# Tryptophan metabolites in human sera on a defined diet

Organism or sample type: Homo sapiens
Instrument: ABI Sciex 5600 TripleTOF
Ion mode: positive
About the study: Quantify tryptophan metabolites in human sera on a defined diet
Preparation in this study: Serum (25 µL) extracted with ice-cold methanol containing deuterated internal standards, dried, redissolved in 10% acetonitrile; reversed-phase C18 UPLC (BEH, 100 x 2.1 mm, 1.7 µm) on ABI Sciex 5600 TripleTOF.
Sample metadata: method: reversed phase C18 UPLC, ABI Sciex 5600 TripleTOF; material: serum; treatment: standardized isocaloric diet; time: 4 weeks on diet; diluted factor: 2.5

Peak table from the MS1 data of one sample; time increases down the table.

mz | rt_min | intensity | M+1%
85.035 | 2.76 | 7.0e1 | -
105.962 | 2.76 | 6.5e1 | -
191.128 | 2.76 | 5.8e1 | -
127.084 | 2.80 | 2.9e2 | -
335.166 | 2.80 | 1.5e2 | -
128.003 | 2.80 | 8.2e1 | -
358.243 | 2.80 | 7.0e1 | -
199.050 | 2.84 | 8.3e2 | -
143.050 | 2.84 | 4.3e2 | -
146.132 | 2.84 | 2.7e2 | -
161.027 | 2.84 | 2.7e2 | -
143.096 | 2.84 | 6.7e1 | -
102.063 | 2.84 | 4.0e1 | -
155.124 | 2.88 | 6.5e1 | -
183.081 | 2.92 | 2.3e2 | -
170.098 | 2.92 | 1.9e2 | -
160.978 | 2.92 | 8.7e1 | -
152.089 | 2.92 | 8.0e1 | -
174.132 | 2.92 | 7.6e1 | -
275.921 | 2.95 | 1.4e2 | -
236.967 | 2.99 | 3.3e2 | -
201.096 | 2.99 | 1.7e2 | -
86.104 | 2.99 | 1.5e2 | -
262.888 | 2.99 | 1.4e2 | -
130.171 | 2.99 | 1.4e2 | -
152.086 | 2.99 | 8.8e1 | -
270.308 | 2.99 | 7.8e1 | -
160.112 | 3.03 | 7.7e2 | -
160.092 | 3.03 | 7.0e2 | -
115.064 | 3.03 | 4.0e2 | -
91.061 | 3.03 | 2.7e2 | -
171.081 | 3.03 | 2.6e2 | -
204.109 | 3.03 | 8.6e1 | -
111.102 | 3.07 | 6.9e2 | -
130.098 | 3.07 | 6.5e2 | -
167.087 | 3.07 | 5.8e2 | -
195.144 | 3.07 | 5.5e2 | -
149.074 | 3.07 | 4.8e2 | -
99.977 | 3.07 | 4.6e2 | -
141.069 | 3.07 | 4.3e2 | -
102.100 | 3.07 | 3.8e2 | -
113.070 | 3.07 | 3.6e2 | -
128.982 | 3.07 | 3.4e2 | -
227.129 | 3.07 | 3.4e2 | -
157.113 | 3.07 | 3.3e2 | -
187.082 | 3.07 | 3.2e2 | -
84.087 | 3.07 | 3.1e2 | -
158.132 | 3.07 | 2.6e2 | -
144.115 | 3.07 | 2.5e2 | -
227.165 | 3.07 | 2.4e2 | -
95.057 | 3.07 | 1.7e2 | -
189.144 | 3.07 | 1.6e2 | -
153.069 | 3.07 | 1.5e2 | -
148.109 | 3.07 | 1.4e2 | -
140.084 | 3.07 | 1.2e2 | -
153.107 | 3.07 | 9.7e1 | -
105.077 | 3.07 | 6.0e1 | -
369.395 | 3.11 | 1.1e2 | -
215.995 | 3.15 | 4.6e1 | -
158.096 | 3.18 | 4.8e2 | -
281.144 | 3.18 | 3.4e2 | -
121.075 | 3.18 | 2.2e2 | -
112.085 | 3.18 | 2.1e2 | -
302.042 | 3.18 | 1.7e2 | -
180.080 | 3.18 | 1.6e2 | -
70.070 | 3.18 | 1.1e2 | -
124.051 | 3.18 | 1.0e2 | -
225.098 | 3.22 | 6.1e2 | -
109.074 | 3.22 | 3.9e2 | -
173.097 | 3.22 | 3.7e2 | -
128.082 | 3.22 | 2.1e2 | -
101.972 | 3.22 | 2.1e2 | -
230.127 | 3.22 | 1.8e2 | -
232.205 | 3.22 | 1.6e2 | -
218.126 | 3.22 | 1.1e2 | -
371.359 | 3.22 | 6.4e1 | -
68.998 | 3.22 | 6.3e1 | -
79.060 | 3.22 | 4.4e1 | -
275.046 | 3.22 | 4.1e1 | -
77.044 | 3.22 | 3.7e1 | -
141.105 | 3.26 | 3.2e2 | -
197.149 | 3.26 | 2.9e2 | -
55.011 | 3.26 | 2.5e2 | -
111.053 | 3.26 | 1.9e2 | -
121.039 | 3.26 | 1.8e2 | -
93.077 | 3.26 | 8.9e1 | -
371.144 | 3.30 | 8.0e2 | -
186.975 | 3.30 | 5.8e2 | -
465.502 | 3.30 | 4.2e2 | -
177.966 | 3.30 | 3.5e2 | -
159.978 | 3.30 | 3.5e2 | -
127.050 | 3.30 | 3.2e2 | -
373.147 | 3.30 | 3.0e2 | -
383.340 | 3.30 | 2.6e2 | -
211.128 | 3.30 | 2.2e2 | -
128.118 | 3.30 | 1.8e2 | -
138.067 | 3.30 | 1.8e2 | -
113.116 | 3.30 | 1.7e2 | -
111.089 | 3.30 | 1.7e2 | -
167.931 | 3.30 | 1.5e2 | -
95.092 | 3.30 | 1.3e2 | -
97.072 | 3.30 | 1.3e2 | -
171.096 | 3.30 | 1.3e2 | -
129.982 | 3.30 | 1.3e2 | -
121.111 | 3.30 | 1.2e2 | -
114.065 | 3.30 | 1.2e2 | -
133.113 | 3.30 | 1.2e2 | -
201.978 | 3.30 | 1.1e2 | -
108.089 | 3.30 | 9.1e1 | -
115.086 | 3.30 | 9.0e1 | -
139.052 | 3.30 | 8.9e1 | -
135.055 | 3.30 | 7.3e1 | -
165.109 | 3.30 | 7.2e1 | -
84.951 | 3.30 | 6.9e1 | -
171.164 | 3.30 | 6.6e1 | -
268.994 | 3.30 | 6.2e1 | -
144.972 | 3.30 | 6.1e1 | -
132.016 | 3.30 | 5.8e1 | -
184.116 | 3.30 | 5.3e1 | -
157.099 | 3.34 | 4.2e2 | -
139.087 | 3.34 | 4.1e2 | -
61.043 | 3.34 | 4.0e2 | -
161.985 | 3.34 | 1.9e2 | -
274.045 | 3.34 | 1.6e2 | -
59.053 | 3.34 | 1.5e2 | -
212.996 | 3.34 | 1.1e2 | -
172.008 | 3.34 | 6.5e1 | -
74.943 | 3.34 | 3.6e1 | -
203.114 | 3.38 | 6.1e2 | -
341.134 | 3.38 | 3.7e2 | -
98.991 | 3.38 | 3.2e2 | -
243.109 | 3.38 | 2.9e2 | -
234.007 | 3.38 | 2.8e2 | -
313.179 | 3.38 | 2.4e2 | -
141.082 | 3.38 | 1.3e2 | -
101.949 | 3.38 | 1.1e2 | -
154.982 | 3.38 | 1.0e2 | -
221.140 | 3.38 | 9.6e1 | -
177.073 | 3.38 | 8.6e1 | -
186.131 | 3.38 | 7.7e1 | -
172.151 | 3.38 | 6.3e1 | -
115.060 | 3.38 | 5.2e1 | -
210.945 | 3.41 | 5.7e2 | -
158.132 | 3.41 | 5.0e2 | -
136.934 | 3.41 | 3.1e2 | -
86.066 | 3.41 | 1.3e2 | -
168.119 | 3.41 | 6.5e1 | -
102.064 | 3.41 | 6.1e1 | -
144.997 | 3.41 | 4.9e1 | -
369.360 | 3.41 | 4.0e1 | -
118.096 | 3.45 | 7.9e2 | 13
236.970 | 3.45 | 6.1e2 | -
241.277 | 3.45 | 5.2e2 | -
149.107 | 3.45 | 4.5e2 | -
278.256 | 3.45 | 3.2e2 | -
384.351 | 3.45 | 3.1e2 | -
257.277 | 3.45 | 3.1e2 | -
229.171 | 3.45 | 2.9e2 | -
288.936 | 3.45 | 2.7e2 | -
270.920 | 3.45 | 2.6e2 | -
115.094 | 3.45 | 2.6e2 | -
154.136 | 3.45 | 2.4e2 | -
150.040 | 3.45 | 2.3e2 | -
202.972 | 3.45 | 2.3e2 | -
193.143 | 3.45 | 2.2e2 | -
104.017 | 3.45 | 1.9e2 | -
227.963 | 3.45 | 1.9e2 | -
143.093 | 3.45 | 1.8e2 | -
188.112 | 3.45 | 1.7e2 | -
116.081 | 3.45 | 1.7e2 | -
158.169 | 3.45 | 1.6e2 | -
253.208 | 3.45 | 1.5e2 | -
225.113 | 3.45 | 1.4e2 | -
219.130 | 3.45 | 1.4e2 | -
104.078 | 3.45 | 1.3e2 | -
163.128 | 3.45 | 1.2e2 | -
194.101 | 3.53 | 2.7e2 | -
150.141 | 3.53 | 8.3e1 | -
203.167 | 3.53 | 6.4e1 | -
203.074 | 3.57 | 2.4e2 | -
74.065 | 3.57 | 8.0e1 | -
371.146 | 3.61 | 5.3e2 | -
391.332 | 3.61 | 5.1e2 | -
205.108 | 3.61 | 4.6e2 | -
140.106 | 3.61 | 3.9e2 | -
219.197 | 3.61 | 3.6e2 | -
141.002 | 3.61 | 3.3e2 | -
129.066 | 3.61 | 3.0e2 | -
146.074 | 3.61 | 2.9e2 | -
355.108 | 3.61 | 2.4e2 | -
217.128 | 3.61 | 2.2e2 | -
369.395 | 3.61 | 2.0e2 | -
118.948 | 3.61 | 1.4e2 | -
200.095 | 3.61 | 1.3e2 | -
182.981 | 3.61 | 1.2e2 | -
100.120 | 3.61 | 1.1e2 | -
132.976 | 3.61 | 1.1e2 | -
127.087 | 3.61 | 1.1e2 | -
179.125 | 3.61 | 1.0e2 | -
125.974 | 3.61 | 7.6e1 | -
160.111 | 3.61 | 5.3e1 | -
128.081 | 3.64 | 3.7e2 | -
146.095 | 3.64 | 2.7e2 | -
187.079 | 3.64 | 1.6e2 | -
121.039 | 3.64 | 1.3e2 | -
154.101 | 3.64 | 1.2e2 | -
172.114 | 3.64 | 8.9e1 | -
53.847 | 3.64 | 7.8e1 | -
123.091 | 3.64 | 7.0e1 | -
211.130 | 3.64 | 6.8e1 | -
75.049 | 3.64 | 6.6e1 | -
135.129 | 3.64 | 5.2e1 | -
70.069 | 3.64 | 4.5e1 | -
75.950 | 3.64 | 4.3e1 | -
136.074 | 3.68 | 5.3e2 | -
202.130 | 3.68 | 3.0e2 | -
281.082 | 3.68 | 2.3e2 | -
143.047 | 3.68 | 2.1e2 | -
213.147 | 3.68 | 2.0e2 | -
161.987 | 3.68 | 1.8e2 | -
185.142 | 3.68 | 1.6e2 | -
100.940 | 3.68 | 1.4e2 | -
166.102 | 3.72 | 5.9e2 | -
239.175 | 3.72 | 5.7e2 | -
218.954 | 3.72 | 6.2e1 | -
111.976 | 3.72 | 5.3e1 | -
195.934 | 3.76 | 6.6e2 | -
182.100 | 3.76 | 5.8e2 | -
129.081 | 3.76 | 5.6e2 | -
210.100 | 3.76 | 5.3e2 | -
165.072 | 3.76 | 4.7e2 | -
277.251 | 3.76 | 4.3e2 | -
367.346 | 3.76 | 4.1e2 | -
196.123 | 3.76 | 3.6e2 | -
258.128 | 3.76 | 3.5e2 | -
132.114 | 3.76 | 3.2e2 | -
341.134 | 3.76 | 3.2e2 | -
117.969 | 3.76 | 3.0e2 | -
134.083 | 3.76 | 3.0e2 | -
110.069 | 3.76 | 2.9e2 | -
212.997 | 3.76 | 2.8e2 | -
156.117 | 3.76 | 2.7e2 | -
138.989 | 3.76 | 2.5e2 | -
159.127 | 3.76 | 2.2e2 | -
156.084 | 3.76 | 2.2e2 | -
121.076 | 3.76 | 1.9e2 | -
123.128 | 3.76 | 1.7e2 | -
109.038 | 3.76 | 1.4e2 | -
209.963 | 3.76 | 1.3e2 | -
270.311 | 3.80 | 1.6e2 | -
351.345 | 3.80 | 1.4e2 | -
107.058 | 3.80 | 1.4e2 | -
279.189 | 3.80 | 1.1e2 | -
224.096 | 3.80 | 1.1e2 | -
139.125 | 3.80 | 1.0e2 | -
102.021 | 3.80 | 8.7e1 | -
174.095 | 3.80 | 7.5e1 | -
189.028 | 3.80 | 5.6e1 | -
163.092 | 3.84 | 6.0e2 | -
135.093 | 3.84 | 5.1e2 | -
271.145 | 3.84 | 3.7e2 | -
153.106 | 3.84 | 3.4e2 | -
217.130 | 3.84 | 3.3e2 | -
151.053 | 3.84 | 2.5e2 | -
111.053 | 3.84 | 2.0e2 | -
275.919 | 3.84 | 1.9e2 | -
93.077 | 3.84 | 1.6e2 | -
171.014 | 3.84 | 1.2e2 | -
288.935 | 3.84 | 1.1e2 | -
135.056 | 3.84 | 9.4e1 | -
227.162 | 3.84 | 6.7e1 | -
85.947 | 3.84 | 6.5e1 | -
309.876 | 3.87 | 2.5e2 | -
235.194 | 3.87 | 2.0e2 | -
271.294 | 3.87 | 1.6e2 | -
227.963 | 3.87 | 1.3e2 | -
232.931 | 3.87 | 9.0e1 | -
99.957 | 3.87 | 7.7e1 | -
172.996 | 3.87 | 7.4e1 | -
139.052 | 3.87 | 6.6e1 | -
158.134 | 3.95 | 4.6e2 | -
313.180 | 3.95 | 3.8e2 | -
220.135 | 3.95 | 3.5e2 | -
147.057 | 3.95 | 1.8e2 | -
197.103 | 3.95 | 1.4e2 | -
189.090 | 3.95 | 1.4e2 | -
180.121 | 3.95 | 1.1e2 | -
140.083 | 3.95 | 9.7e1 | -
167.122 | 3.95 | 9.5e1 | -
303.917 | 3.95 | 8.6e1 | -
70.996 | 3.95 | 8.3e1 | -
225.098 | 3.99 | 2.0e2 | -
371.357 | 3.99 | 1.6e2 | -
197.935 | 3.99 | 1.4e2 | -
249.215 | 3.99 | 1.4e2 | -
193.940 | 3.99 | 1.2e2 | -
355.152 | 3.99 | 1.2e2 | -
184.117 | 3.99 | 9.7e1 | -
211.123 | 3.99 | 7.9e1 | -
238.966 | 3.99 | 7.6e1 | -
179.122 | 3.99 | 7.1e1 | -
257.277 | 3.99 | 5.3e1 | -
278.252 | 4.03 | 7.6e1 | -
121.111 | 4.03 | 6.1e1 | -
259.131 | 4.03 | 5.6e1 | -
131.129 | 4.03 | 4.5e1 | -
153.070 | 4.07 | 4.2e2 | -
245.127 | 4.07 | 1.9e2 | -
158.095 | 4.07 | 1.5e2 | -
160.112 | 4.07 | 1.3e2 | -
327.119 | 4.07 | 1.3e2 | -
172.009 | 4.07 | 1.1e2 | -
142.100 | 4.07 | 1.1e2 | -
229.171 | 4.07 | 1.0e2 | -
201.977 | 4.07 | 8.5e1 | -
72.086 | 4.07 | 8.4e1 | -
163.128 | 4.07 | 7.6e1 | -
141.104 | 4.10 | 7.8e2 | -
137.074 | 4.10 | 5.7e2 | -
105.078 | 4.10 | 5.0e2 | -
81.076 | 4.10 | 3.9e2 | -
166.066 | 4.10 | 3.8e2 | -
138.069 | 4.10 | 3.3e2 | -
79.060 | 4.10 | 2.5e2 | -
109.074 | 4.10 | 2.2e2 | -
125.072 | 4.10 | 1.9e2 | -
127.086 | 4.10 | 1.7e2 | -
209.101 | 4.10 | 1.5e2 | -
113.069 | 4.10 | 9.4e1 | -
158.098 | 4.10 | 7.0e1 | -
285.062 | 4.14 | 6.1e2 | -
236.966 | 4.14 | 3.9e2 | -
217.128 | 4.14 | 2.8e2 | -
87.051 | 4.14 | 2.7e2 | -
220.206 | 4.14 | 2.3e2 | -
261.158 | 4.14 | 2.2e2 | -
358.248 | 4.14 | 1.7e2 | -
367.345 | 4.14 | 1.7e2 | -
373.143 | 4.14 | 1.7e2 | -
392.337 | 4.14 | 1.6e2 | -
135.958 | 4.14 | 1.4e2 | -
179.090 | 4.14 | 1.2e2 | -
268.135 | 4.14 | 1.2e2 | -
171.165 | 4.14 | 1.2e2 | -
202.132 | 4.14 | 9.4e1 | -
102.963 | 4.14 | 9.3e1 | -
217.884 | 4.14 | 9.0e1 | -
132.977 | 4.14 | 8.3e1 | -
137.144 | 4.14 | 6.9e1 | -
113.142 | 4.14 | 6.5e1 | -
143.949 | 4.14 | 6.3e1 | -
147.094 | 4.14 | 4.7e1 | -
168.120 | 4.18 | 7.6e1 | -
185.002 | 4.18 | 6.1e1 | -
155.121 | 4.22 | 5.5e2 | -
208.966 | 4.22 | 4.3e2 | -
157.982 | 4.22 | 2.6e2 | -
262.888 | 4.22 | 2.4e2 | -
153.142 | 4.22 | 1.7e2 | -
161.114 | 4.22 | 1.7e2 | -
116.983 | 4.22 | 1.6e2 | -
218.953 | 4.22 | 1.2e2 | -
124.051 | 4.22 | 1.1e2 | -
243.912 | 4.22 | 1.0e2 | -
146.948 | 4.22 | 8.1e1 | -
198.133 | 4.22 | 7.8e1 | -
84.087 | 4.22 | 6.1e1 | -
153.106 | 4.26 | 4.4e2 | -
372.147 | 4.26 | 1.9e2 | -
135.092 | 4.26 | 1.7e2 | -
101.069 | 4.26 | 1.3e2 | -
188.085 | 4.26 | 1.1e2 | -
170.135 | 4.26 | 8.7e1 | -
125.974 | 4.26 | 7.0e1 | -
223.931 | 4.26 | 6.4e1 | -
84.952 | 4.26 | 5.6e1 | -
144.996 | 4.26 | 5.6e1 | -
79.005 | 4.26 | 4.5e1 | -
207.158 | 4.26 | 4.3e1 | -
132.076 | 4.30 | 2.4e2 | -
131.979 | 4.30 | 2.4e2 | -
155.096 | 4.30 | 1.9e2 | -
172.150 | 4.30 | 1.4e2 | -
103.965 | 4.30 | 1.4e2 | -
219.087 | 4.30 | 1.3e2 | -
109.072 | 4.30 | 1.1e2 | -
195.138 | 4.30 | 1.1e2 | -
215.997 | 4.30 | 1.0e2 | -
191.956 | 4.30 | 9.6e1 | -
148.947 | 4.30 | 8.7e1 | -
211.166 | 4.30 | 8.6e1 | -
115.950 | 4.30 | 8.5e1 | -
198.100 | 4.30 | 7.0e1 | -
255.260 | 4.30 | 6.3e1 | -
122.092 | 4.30 | 5.5e1 | -
139.088 | 4.33 | 4.8e2 | -
138.105 | 4.33 | 2.0e2 | -
111.090 | 4.33 | 1.8e2 | -
152.085 | 4.33 | 9.1e1 | -
56.052 | 4.33 | 8.1e1 | -
